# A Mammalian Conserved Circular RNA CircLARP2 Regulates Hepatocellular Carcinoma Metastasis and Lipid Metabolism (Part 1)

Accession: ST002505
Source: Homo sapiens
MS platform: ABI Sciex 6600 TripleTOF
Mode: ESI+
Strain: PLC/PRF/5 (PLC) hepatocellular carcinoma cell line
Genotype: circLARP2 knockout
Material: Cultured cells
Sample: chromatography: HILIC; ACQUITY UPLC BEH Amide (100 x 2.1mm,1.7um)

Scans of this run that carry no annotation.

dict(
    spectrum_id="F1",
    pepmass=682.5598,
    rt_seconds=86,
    peak_list=[(264.265, 100), (682.551, 100), (502.494, 60), (247.237, 20), (490.471, 20), (502.519, 20), (504.499, 20), (520.516, 20)]
)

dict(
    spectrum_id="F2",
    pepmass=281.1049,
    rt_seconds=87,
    peak_list=[(123.078, 100), (88.018, 50), (122.070, 50), (73.043, 25), (100.065, 25), (116.057, 25), (122.078, 25), (135.082, 25), (148.079, 25), (151.026, 25), (265.012, 25)]
)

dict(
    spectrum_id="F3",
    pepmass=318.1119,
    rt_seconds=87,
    peak_list=[(256.265, 100), (88.076, 24), (270.277, 21), (270.300, 14), (300.288, 9), (102.085, 9), (70.066, 4), (57.069, 4), (71.085, 3), (74.060, 3)]
)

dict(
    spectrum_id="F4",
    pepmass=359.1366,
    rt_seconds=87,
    peak_list=[(243.088, 100), (341.365, 67), (57.070, 33), (73.042, 33), (81.068, 33), (85.096, 33), (109.096, 33), (116.046, 33), (117.051, 33), (117.060, 33), (199.063, 33), (264.027, 33), (272.251, 33), (334.288, 33)]
)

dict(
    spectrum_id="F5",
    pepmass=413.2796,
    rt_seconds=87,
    peak_list=[(310.251, 100), (367.234, 100)]
)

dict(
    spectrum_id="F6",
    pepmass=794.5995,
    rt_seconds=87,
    peak_list=[(184.067, 100), (184.086, 100), (653.522, 100)]
)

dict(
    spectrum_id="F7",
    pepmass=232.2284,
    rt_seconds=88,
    peak_list=[(161.080, 100), (160.074, 25), (133.089, 14), (146.060, 11), (132.078, 5)]
)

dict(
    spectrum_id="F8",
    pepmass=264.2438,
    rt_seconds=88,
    peak_list=[(102.094, 100), (232.175, 100), (160.070, 50), (202.192, 50), (207.036, 50)]
)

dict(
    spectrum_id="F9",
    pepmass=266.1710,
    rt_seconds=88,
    peak_list=[(134.077, 100), (72.047, 50), (87.044, 50), (157.038, 50)]
)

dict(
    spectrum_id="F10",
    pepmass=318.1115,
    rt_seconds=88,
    peak_list=[(256.258, 100), (270.281, 42), (88.075, 37), (300.293, 13), (70.063, 11), (102.090, 10), (71.088, 5), (74.062, 5), (57.068, 4), (122.078, 4), (212.228, 4)]
)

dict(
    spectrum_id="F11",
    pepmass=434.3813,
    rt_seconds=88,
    peak_list=[(434.381, 100), (318.310, 62), (133.088, 47), (256.265, 47), (328.321, 47), (328.336, 47), (89.059, 31), (134.088, 31), (177.120, 31), (135.086, 16), (135.096, 16), (270.279, 16), (284.290, 16), (318.282, 16), (318.290, 16), (417.259, 16)]
)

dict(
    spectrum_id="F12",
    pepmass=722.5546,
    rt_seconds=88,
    peak_list=[(722.561, 100), (720.296, 16), (359.272, 8), (364.235, 8), (364.259, 8)]
)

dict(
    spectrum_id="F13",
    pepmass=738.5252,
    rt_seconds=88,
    peak_list=[(738.528, 100), (597.470, 20), (597.487, 20), (722.511, 20), (722.561, 20)]
)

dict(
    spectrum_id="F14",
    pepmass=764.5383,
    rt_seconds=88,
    peak_list=[(184.072, 100), (623.523, 100), (623.495, 67), (764.534, 67), (186.078, 33), (387.277, 33)]
)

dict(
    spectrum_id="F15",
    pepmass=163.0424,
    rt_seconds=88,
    peak_list=[(45.034, 100), (77.039, 100), (80.045, 100), (84.082, 100), (106.069, 100), (117.052, 100), (117.064, 100), (130.065, 100), (132.079, 100), (135.056, 100), (80.052, 50), (91.044, 50), (106.073, 50), (108.039, 50), (135.043, 50)]
)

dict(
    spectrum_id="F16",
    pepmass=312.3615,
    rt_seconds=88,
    peak_list=[(274.279, 100), (312.364, 42), (256.258, 28), (88.075, 21), (106.084, 14), (230.246, 14), (57.068, 7), (60.079, 7), (69.064, 7), (71.088, 7), (95.082, 7), (102.084, 7), (149.018, 7)]
)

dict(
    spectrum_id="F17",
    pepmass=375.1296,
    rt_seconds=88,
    peak_list=[(43.018, 100), (243.079, 100), (243.094, 100), (312.361, 100), (327.336, 100), (357.115, 100), (357.141, 100), (301.124, 50)]
)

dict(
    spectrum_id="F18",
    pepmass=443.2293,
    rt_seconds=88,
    peak_list=[(443.236, 100), (89.056, 20), (415.186, 20)]
)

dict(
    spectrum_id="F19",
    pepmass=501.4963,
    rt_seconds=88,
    peak_list=[(256.260, 100), (416.989, 33)]
)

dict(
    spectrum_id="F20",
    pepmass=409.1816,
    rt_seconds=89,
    peak_list=[(97.100, 100), (112.998, 100), (116.064, 100), (169.016, 100)]
)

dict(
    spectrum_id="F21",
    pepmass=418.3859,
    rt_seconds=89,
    peak_list=[(256.267, 100), (418.382, 100), (400.369, 60), (400.352, 40), (282.260, 20), (356.371, 20)]
)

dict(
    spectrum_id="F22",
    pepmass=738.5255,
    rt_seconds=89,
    peak_list=[(738.531, 100), (597.483, 20), (679.463, 20), (682.525, 20), (682.561, 20), (682.594, 20), (720.465, 20)]
)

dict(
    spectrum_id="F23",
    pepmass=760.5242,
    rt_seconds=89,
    peak_list=[(184.070, 100)]
)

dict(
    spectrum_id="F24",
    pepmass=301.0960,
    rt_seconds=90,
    peak_list=[(136.062, 100), (45.033, 47), (70.070, 32), (89.057, 32), (136.051, 32), (137.056, 32), (46.035, 16), (63.003, 16), (63.007, 16), (90.059, 16), (91.051, 16), (98.030, 16), (169.114, 16), (253.275, 16), (256.094, 16), (283.276, 16)]
)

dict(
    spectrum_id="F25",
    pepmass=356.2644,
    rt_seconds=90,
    peak_list=[(262.024, 100), (261.024, 32), (274.093, 22), (275.103, 19), (152.994, 9), (154.009, 9), (109.026, 7), (153.062, 7), (198.065, 7), (256.085, 7), (142.069, 6), (181.063, 6), (182.076, 6), (197.058, 6), (232.085, 6), (258.099, 6), (273.096, 6), (338.344, 6), (81.066, 4), (88.075, 4), (109.030, 4), (121.029, 4), (141.073, 4), (152.050, 4), (169.058, 4), (170.060, 4), (180.060, 4), (187.016, 4)]
)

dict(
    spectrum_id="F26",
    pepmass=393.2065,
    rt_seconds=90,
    peak_list=[(376.259, 100), (262.010, 50)]
)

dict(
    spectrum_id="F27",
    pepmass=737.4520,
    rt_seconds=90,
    peak_list=[(719.436, 100), (737.462, 100), (335.103, 50)]
)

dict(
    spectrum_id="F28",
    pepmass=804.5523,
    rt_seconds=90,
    peak_list=[(184.069, 100), (745.456, 50)]
)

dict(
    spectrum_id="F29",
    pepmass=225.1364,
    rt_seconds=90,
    peak_list=[(45.035, 100), (57.037, 50), (79.049, 50), (105.033, 50), (151.030, 50)]
)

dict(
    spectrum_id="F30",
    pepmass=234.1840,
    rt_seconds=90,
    peak_list=[(114.129, 100), (83.050, 67), (111.042, 67), (74.058, 33), (86.088, 33), (89.023, 33), (100.075, 33), (105.069, 33), (155.056, 33), (155.072, 33), (161.069, 33), (162.091, 33), (173.068, 33)]
)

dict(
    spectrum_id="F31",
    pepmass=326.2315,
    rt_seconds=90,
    peak_list=[(197.077, 100)]
)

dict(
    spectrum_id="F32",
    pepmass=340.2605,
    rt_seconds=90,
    peak_list=[(94.068, 100), (100.112, 100), (123.077, 100), (135.117, 100), (213.198, 100), (227.181, 100), (322.248, 100)]
)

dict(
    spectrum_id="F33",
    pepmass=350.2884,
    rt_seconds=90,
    peak_list=[(244.219, 100), (288.246, 100), (70.065, 50), (89.056, 50), (151.109, 50)]
)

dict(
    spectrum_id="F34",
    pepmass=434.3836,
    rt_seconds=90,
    peak_list=[(89.060, 100), (90.063, 67), (133.096, 67), (134.090, 67), (135.091, 67), (328.305, 67), (372.336, 67), (45.031, 33), (46.034, 33), (177.108, 33), (373.236, 33), (417.245, 33)]
)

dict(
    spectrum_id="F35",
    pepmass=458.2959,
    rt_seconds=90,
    peak_list=[(89.059, 100), (177.099, 50), (458.302, 50)]
)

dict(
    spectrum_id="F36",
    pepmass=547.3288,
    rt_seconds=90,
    peak_list=[(89.063, 100)]
)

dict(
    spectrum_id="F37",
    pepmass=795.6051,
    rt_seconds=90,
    peak_list=[(795.612, 100), (184.074, 75)]
)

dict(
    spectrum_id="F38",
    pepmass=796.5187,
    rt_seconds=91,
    peak_list=[(737.466, 100), (184.076, 67), (655.539, 33), (753.461, 33)]
)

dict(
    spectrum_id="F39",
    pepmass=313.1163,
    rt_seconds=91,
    peak_list=[(136.056, 100), (95.078, 40), (85.101, 20), (119.028, 20)]
)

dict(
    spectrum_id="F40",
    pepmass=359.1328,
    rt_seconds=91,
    peak_list=[(243.092, 100), (73.031, 40), (116.055, 40), (43.016, 20), (73.020, 20), (85.098, 20), (88.021, 20), (95.084, 20), (99.043, 20), (116.046, 20), (117.049, 20), (198.049, 20), (200.091, 20), (211.968, 20), (256.254, 20), (265.028, 20)]
)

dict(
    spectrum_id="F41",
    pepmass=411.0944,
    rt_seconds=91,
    peak_list=[(204.008, 100), (204.018, 20)]
)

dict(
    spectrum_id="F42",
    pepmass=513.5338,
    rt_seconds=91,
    peak_list=[(256.263, 100), (284.287, 50), (284.302, 50), (133.088, 25), (284.313, 25), (328.178, 25)]
)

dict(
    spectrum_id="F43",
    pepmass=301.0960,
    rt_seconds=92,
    peak_list=[(136.061, 100), (137.067, 82), (45.030, 17), (77.022, 13), (89.061, 13), (63.004, 9), (138.074, 9), (147.033, 9), (46.039, 4), (69.068, 4), (70.060, 4), (75.029, 4), (81.072, 4), (90.059, 4), (97.096, 4), (105.012, 4), (133.084, 4), (134.081, 4), (138.053, 4), (169.116, 4), (241.102, 4), (253.272, 4)]
)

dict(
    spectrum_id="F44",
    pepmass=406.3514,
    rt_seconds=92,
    peak_list=[(406.346, 100), (300.288, 47), (344.323, 24), (256.258, 9), (344.297, 9), (45.032, 6), (256.276, 6), (146.106, 3), (212.232, 3), (388.322, 3), (388.356, 3)]
)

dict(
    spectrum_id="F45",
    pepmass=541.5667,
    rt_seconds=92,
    peak_list=[(312.339, 100), (256.244, 60), (256.262, 60), (284.294, 60), (133.081, 20), (228.226, 20), (312.363, 20), (328.201, 20), (399.012, 20), (406.335, 20), (456.961, 20), (456.994, 20), (523.518, 20)]
)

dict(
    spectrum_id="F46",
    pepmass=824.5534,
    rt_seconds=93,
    peak_list=[(824.551, 100), (765.505, 27), (541.563, 9), (641.489, 9), (765.423, 9), (765.450, 9), (765.516, 9)]
)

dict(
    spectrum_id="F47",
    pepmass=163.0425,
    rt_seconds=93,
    peak_list=[(45.031, 100), (56.050, 100), (80.047, 100), (130.054, 100), (130.060, 100), (132.083, 100), (68.013, 50), (77.038, 50), (84.043, 50), (84.080, 50), (86.049, 50), (107.086, 50), (117.050, 50), (117.060, 50)]
)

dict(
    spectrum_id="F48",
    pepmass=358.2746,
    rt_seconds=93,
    peak_list=[(264.020, 100), (136.059, 46), (263.017, 46), (263.030, 46), (340.368, 46), (57.073, 31), (85.104, 31), (88.075, 31), (106.082, 31), (274.093, 31), (341.100, 31), (67.054, 15), (70.062, 15), (76.015, 15), (88.081, 15), (101.044, 15), (102.087, 15), (116.048, 15), (155.007, 15), (199.049, 15), (212.056, 15), (243.077, 15), (244.079, 15), (249.114, 15), (254.271, 15), (257.095, 15), (262.012, 15), (275.096, 15)]
)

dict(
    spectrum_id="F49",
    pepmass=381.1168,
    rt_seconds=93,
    peak_list=[(160.040, 100), (70.067, 50), (89.059, 50), (171.053, 50), (196.116, 50), (210.109, 50), (217.064, 50), (307.079, 50), (354.022, 50), (358.372, 50), (381.115, 50)]
)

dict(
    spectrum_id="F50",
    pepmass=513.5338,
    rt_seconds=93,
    peak_list=[(256.251, 100), (284.297, 80), (513.537, 64), (284.318, 48), (89.057, 16), (133.078, 16), (133.086, 16), (228.222, 16), (228.235, 16), (256.283, 16), (327.188, 16), (327.209, 16)]
)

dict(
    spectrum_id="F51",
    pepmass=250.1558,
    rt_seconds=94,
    peak_list=[(136.061, 100)]
)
